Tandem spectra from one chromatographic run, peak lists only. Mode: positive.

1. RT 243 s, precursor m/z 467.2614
467.263 | 100,
465.280 | 55,
462.082 | 15,
305.134 | 14,
276.170 | 13,
261.109 | 16,
251.124 | 23,
233.114 | 21,
183.102 | 19,
139.045 | 20

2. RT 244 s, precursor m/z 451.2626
451.265 | 100,
449.251 | 30,
431.267 | 20,
377.201 | 12,
336.183 | 15,
335.181 | 36,
309.165 | 20,
261.109 | 11,
238.060 | 11,
188.101 | 11

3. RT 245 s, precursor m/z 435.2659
435.267 | 100,
433.254 | 23,
364.280 | 11,
319.149 | 13,
247.089 | 9,
245.075 | 11,
233.120 | 11,
227.151 | 9,
175.140 | 9,
110.036 | 10

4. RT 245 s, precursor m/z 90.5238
88.869 | 13,
88.021 | 100,
80.016 | 27,
79.016 | 80

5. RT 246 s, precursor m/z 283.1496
283.150 | 100,
267.158 | 17,
263.130 | 9,
249.054 | 11,
221.154 | 10,
217.105 | 11,
203.146 | 9,
100.044 | 9,
91.049 | 14,
88.077 | 11

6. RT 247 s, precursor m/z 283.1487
283.151 | 100,
281.179 | 8,
263.140 | 7,
249.147 | 10,
247.157 | 9,
239.105 | 8,
195.112 | 8,
185.132 | 17,
139.083 | 14,
121.098 | 9

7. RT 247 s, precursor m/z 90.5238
88.023 | 100,
79.979 | 12,
79.016 | 83

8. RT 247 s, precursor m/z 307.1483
307.148 | 100,
305.221 | 13,
305.157 | 17,
258.135 | 14,
231.073 | 17,
230.095 | 16,
228.098 | 13,
223.098 | 15,
221.118 | 13,
199.072 | 12

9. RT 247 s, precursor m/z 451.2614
451.268 | 100,
449.249 | 67,
413.253 | 14,
394.221 | 14,
339.209 | 14,
317.152 | 17,
267.116 | 17,
265.103 | 24,
209.078 | 22,
169.122 | 14

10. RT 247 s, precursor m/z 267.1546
265.097 | 67,
249.147 | 97,
248.142 | 69,
245.067 | 100,
225.087 | 71,
221.154 | 86,
172.054 | 68,
165.093 | 85,
111.045 | 66,
99.043 | 68

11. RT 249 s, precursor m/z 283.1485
283.150 | 100,
271.106 | 29,
267.081 | 29,
265.195 | 31,
253.126 | 31,
226.118 | 31,
174.075 | 31,
170.993 | 52,
136.041 | 30,
134.015 | 33

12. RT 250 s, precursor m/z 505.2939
505.299 | 100,
503.278 | 16,
448.286 | 9,
447.290 | 21,
305.134 | 14,
276.081 | 8,
267.157 | 12,
261.108 | 13,
188.102 | 9,
127.056 | 9

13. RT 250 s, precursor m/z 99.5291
97.131 | 71,
97.005 | 100,
88.004 | 78,
82.010 | 90,
79.017 | 91

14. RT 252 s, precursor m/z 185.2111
185.212 | 100,
175.088 | 16,
165.063 | 14,
158.143 | 14,
144.015 | 20,
143.995 | 17,
143.955 | 21,
142.158 | 13,
126.852 | 17,
117.972 | 15

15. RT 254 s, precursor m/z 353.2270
353.229 | 100,
351.207 | 18,
320.138 | 7,
317.172 | 6,
294.140 | 9,
291.195 | 9,
266.097 | 6,
224.061 | 7,
143.095 | 7,
98.970 | 6

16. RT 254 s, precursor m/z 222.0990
222.103 | 100,
213.101 | 36,
210.108 | 28,
201.099 | 67,
199.063 | 30,
170.094 | 30,
155.063 | 37,
153.052 | 41,
147.113 | 32,
93.069 | 32

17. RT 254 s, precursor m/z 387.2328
387.232 | 100,
385.251 | 45,
370.223 | 34,
353.091 | 29,
308.236 | 29,
284.115 | 33,
227.123 | 41,
143.108 | 30,
125.091 | 36,
97.100 | 36

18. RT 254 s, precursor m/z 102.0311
100.034 | 13,
97.969 | 4,
97.027 | 31,
96.930 | 7,
91.919 | 3,
91.025 | 13,
88.022 | 100,
84.958 | 11,
82.023 | 13,
79.017 | 74

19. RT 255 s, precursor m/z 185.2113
185.212 | 100,
179.977 | 9,
173.071 | 9,
170.058 | 9,
144.044 | 9,
143.959 | 9,
141.007 | 10,
116.969 | 14,
114.032 | 9,
83.084 | 9

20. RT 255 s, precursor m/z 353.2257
353.224 | 100,
351.210 | 25,
351.182 | 20,
308.166 | 16,
272.091 | 16,
238.125 | 16,
223.094 | 18,
212.071 | 18,
167.107 | 18,
149.096 | 15

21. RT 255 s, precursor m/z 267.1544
267.156 | 100,
254.083 | 19,
249.203 | 21,
235.128 | 17,
221.074 | 20,
187.090 | 24,
134.061 | 22,
109.099 | 17,
97.059 | 20,
95.085 | 21

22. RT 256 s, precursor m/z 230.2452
230.246 | 100,
211.116 | 14,
199.080 | 12,
191.995 | 15,
187.082 | 14,
184.119 | 12,
169.083 | 12,
143.996 | 12,
121.968 | 13,
97.100 | 14

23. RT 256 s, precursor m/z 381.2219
381.222 | 100,
379.206 | 21,
365.182 | 15,
363.268 | 12,
265.142 | 16,
224.100 | 23,
207.101 | 13,
190.053 | 12,
121.095 | 18,
121.039 | 13

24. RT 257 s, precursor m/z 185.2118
185.213 | 100,
180.028 | 12,
172.057 | 12,
163.975 | 11,
157.146 | 11,
155.057 | 12,
153.118 | 12,
149.091 | 11,
141.985 | 12,
126.968 | 14

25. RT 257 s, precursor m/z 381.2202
381.222 | 94,
379.222 | 100,
375.168 | 29,
358.703 | 29,
321.093 | 34,
272.156 | 29,
265.138 | 58,
263.195 | 46,
196.985 | 36,
153.056 | 28

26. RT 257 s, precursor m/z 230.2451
230.247 | 100,
211.159 | 11,
211.063 | 13,
191.042 | 12,
169.068 | 12,
153.125 | 11,
137.097 | 15,
124.012 | 11,
99.053 | 11,
85.101 | 15

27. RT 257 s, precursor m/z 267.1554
267.152 | 100,
259.136 | 22,
245.097 | 27,
230.092 | 23,
228.122 | 23,
214.122 | 28,
197.010 | 23,
191.058 | 22,
161.143 | 28,
111.083 | 23

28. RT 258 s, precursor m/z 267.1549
267.156 | 100,
260.150 | 27,
259.149 | 22,
257.122 | 22,
249.148 | 21,
236.901 | 24,
229.087 | 24,
223.141 | 22,
203.102 | 21,
188.820 | 22

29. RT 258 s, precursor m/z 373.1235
373.126 | 100,
371.200 | 36,
358.103 | 46,
343.076 | 74,
315.082 | 21,
292.127 | 22,
261.091 | 28,
194.080 | 22,
155.096 | 23,
101.062 | 23

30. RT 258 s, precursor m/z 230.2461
230.246 | 100,
221.127 | 22,
219.128 | 24,
212.114 | 22,
204.056 | 21,
191.102 | 21,
186.125 | 21,
147.120 | 21,
129.064 | 21,
83.088 | 23

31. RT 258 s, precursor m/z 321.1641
321.168 | 100,
319.181 | 25,
281.136 | 24,
277.090 | 31,
229.241 | 18,
207.029 | 19,
204.059 | 18,
200.163 | 18,
114.094 | 18,
113.063 | 23

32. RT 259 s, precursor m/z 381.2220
381.218 | 50,
379.244 | 84,
379.202 | 100,
308.334 | 29,
301.149 | 26,
269.170 | 23,
265.138 | 34,
253.072 | 24,
250.146 | 22,
111.083 | 24

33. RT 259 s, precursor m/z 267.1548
267.157 | 100,
255.135 | 16,
250.111 | 18,
223.132 | 14,
169.127 | 14,
139.118 | 15,
137.095 | 15,
115.121 | 14,
109.066 | 15,
95.085 | 14

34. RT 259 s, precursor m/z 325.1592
303.194 | 85,
277.213 | 84,
235.076 | 91,
183.099 | 100,
179.106 | 97,
173.098 | 87,
163.069 | 84,
145.097 | 91,
107.079 | 90,
97.099 | 91

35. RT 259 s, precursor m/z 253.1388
253.137 | 100,
235.106 | 33,
233.109 | 23,
222.096 | 25,
217.080 | 23,
213.212 | 24,
209.116 | 71,
191.133 | 26,
165.045 | 24,
158.041 | 26

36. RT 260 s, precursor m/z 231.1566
231.158 | 100,
223.118 | 27,
213.144 | 71,
208.082 | 47,
168.146 | 26,
167.143 | 36,
149.131 | 34,
125.094 | 36,
95.084 | 40,
93.071 | 44

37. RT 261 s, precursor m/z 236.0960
236.097 | 100,
227.059 | 33,
206.068 | 27,
161.108 | 25,
153.091 | 38,
148.063 | 33,
125.093 | 40,
107.082 | 24,
90.977 | 25,
83.084 | 28

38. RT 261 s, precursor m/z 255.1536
255.154 | 89,
245.106 | 61,
245.070 | 30,
236.097 | 100,
227.056 | 58,
222.063 | 25,
217.145 | 26,
211.133 | 28,
209.140 | 28,
209.113 | 75

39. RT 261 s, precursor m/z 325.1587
325.161 | 100,
309.204 | 27,
303.087 | 31,
295.122 | 31,
280.146 | 30,
183.175 | 26,
163.062 | 28,
125.018 | 30,
109.101 | 31,
95.050 | 26

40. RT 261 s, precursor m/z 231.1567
231.159 | 100,
227.059 | 31,
193.064 | 36,
189.094 | 33,
177.085 | 32,
169.086 | 30,
167.143 | 31,
165.078 | 35,
149.128 | 44,
125.038 | 36

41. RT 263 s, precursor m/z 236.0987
236.098 | 100,
227.057 | 99,
225.126 | 29,
223.104 | 34,
217.138 | 36,
171.140 | 29,
135.080 | 29,
106.071 | 31,
97.096 | 29,
91.026 | 31

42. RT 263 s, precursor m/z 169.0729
159.071 | 52,
158.068 | 51,
157.014 | 44,
155.065 | 56,
146.055 | 48,
132.043 | 100,
109.099 | 53,
107.096 | 47,
107.079 | 58,
96.022 | 51

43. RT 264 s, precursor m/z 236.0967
236.096 | 100,
227.056 | 32,
222.093 | 15,
218.142 | 15,
209.048 | 17,
191.037 | 16,
189.039 | 17,
171.100 | 20,
153.017 | 19,
125.094 | 30

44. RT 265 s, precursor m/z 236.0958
236.097 | 100,
227.056 | 23,
219.181 | 10,
213.049 | 10,
209.045 | 14,
203.076 | 11,
196.067 | 11,
181.063 | 10,
135.082 | 12,
125.111 | 11

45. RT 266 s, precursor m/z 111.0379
109.016 | 34,
108.027 | 50,
100.028 | 46,
99.018 | 22,
97.026 | 87,
97.011 | 100,
94.074 | 34,
89.000 | 50,
87.004 | 39,
79.014 | 42

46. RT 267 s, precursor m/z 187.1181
187.118 | 100,
148.126 | 13,
147.030 | 22,
145.101 | 14,
119.978 | 23,
118.971 | 16,
105.034 | 22,
100.962 | 23,
95.081 | 15,
85.064 | 25

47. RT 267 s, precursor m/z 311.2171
311.218 | 100,
309.211 | 57,
293.206 | 74,
250.155 | 48,
248.114 | 66,
209.102 | 48,
177.119 | 69,
157.104 | 53,
155.112 | 47,
111.041 | 50

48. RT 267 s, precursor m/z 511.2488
511.253 | 100,
509.282 | 17,
487.256 | 14,
447.765 | 13,
352.186 | 16,
307.178 | 17,
184.075 | 15,
177.116 | 13,
112.079 | 13,
103.075 | 13

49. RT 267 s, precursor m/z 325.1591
325.164 | 100,
323.185 | 30,
312.127 | 30,
309.212 | 31,
307.187 | 40,
285.283 | 33,
263.160 | 45,
209.151 | 39,
154.124 | 43,
91.051 | 31

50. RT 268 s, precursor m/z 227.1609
227.161 | 100,
217.109 | 43,
211.133 | 73,
205.084 | 44,
189.121 | 43,
187.119 | 65,
175.149 | 87,
162.014 | 42,
152.105 | 44,
85.029 | 42

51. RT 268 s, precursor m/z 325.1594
325.158 | 100,
323.255 | 46,
308.222 | 62,
297.050 | 41,
287.142 | 39,
285.283 | 41,
267.149 | 40,
238.116 | 39,
135.081 | 43,
85.103 | 41

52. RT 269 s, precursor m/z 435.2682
435.272 | 100,
433.255 | 30,
433.213 | 10,
416.231 | 12,
415.232 | 21,
317.168 | 12,
227.126 | 24,
189.110 | 20,
171.098 | 11,
125.092 | 14

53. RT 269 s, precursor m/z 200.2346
200.236 | 100,
189.146 | 10,
182.093 | 9,
181.093 | 10,
181.061 | 9,
158.960 | 8,
128.954 | 9,
103.083 | 11,
99.081 | 9,
97.065 | 11

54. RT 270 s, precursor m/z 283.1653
251.097 | 58,
217.079 | 57,
195.176 | 58,
191.146 | 60,
184.105 | 69,
172.101 | 59,
123.030 | 60,
117.068 | 62,
115.008 | 65,
107.048 | 100

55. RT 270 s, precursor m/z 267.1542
267.155 | 100,
248.098 | 23,
233.154 | 19,
219.122 | 21,
215.178 | 18,
210.197 | 18,
209.050 | 19,
121.099 | 18,
95.083 | 27,
84.085 | 18

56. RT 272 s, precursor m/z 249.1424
238.100 | 77,
236.096 | 79,
230.125 | 65,
229.100 | 76,
228.107 | 68,
219.108 | 100,
218.120 | 64,
202.082 | 75,
165.093 | 71,
153.017 | 65

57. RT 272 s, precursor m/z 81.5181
79.016 | 100

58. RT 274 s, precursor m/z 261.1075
248.110 | 79,
246.086 | 78,
237.109 | 84,
228.108 | 82,
221.106 | 93,
207.119 | 82,
199.069 | 79,
189.088 | 100,
180.101 | 82,
149.137 | 97

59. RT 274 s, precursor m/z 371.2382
371.240 | 100,
369.186 | 20,
361.233 | 17,
352.223 | 16,
255.151 | 17,
233.230 | 18,
229.145 | 29,
173.129 | 16,
170.107 | 16,
125.096 | 22

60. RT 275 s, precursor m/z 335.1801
335.183 | 100,
333.194 | 14,
319.093 | 12,
274.110 | 8,
213.040 | 8,
207.102 | 10,
173.069 | 8,
162.092 | 10,
137.059 | 9,
107.088 | 10

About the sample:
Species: Homo sapiens
Mass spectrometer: maXis
Time: 4 months after first collection (Time2)
Material: hand skin swab
Method: maXis Impact, ESI positive
Extract: ethanol-water (1:1)
Data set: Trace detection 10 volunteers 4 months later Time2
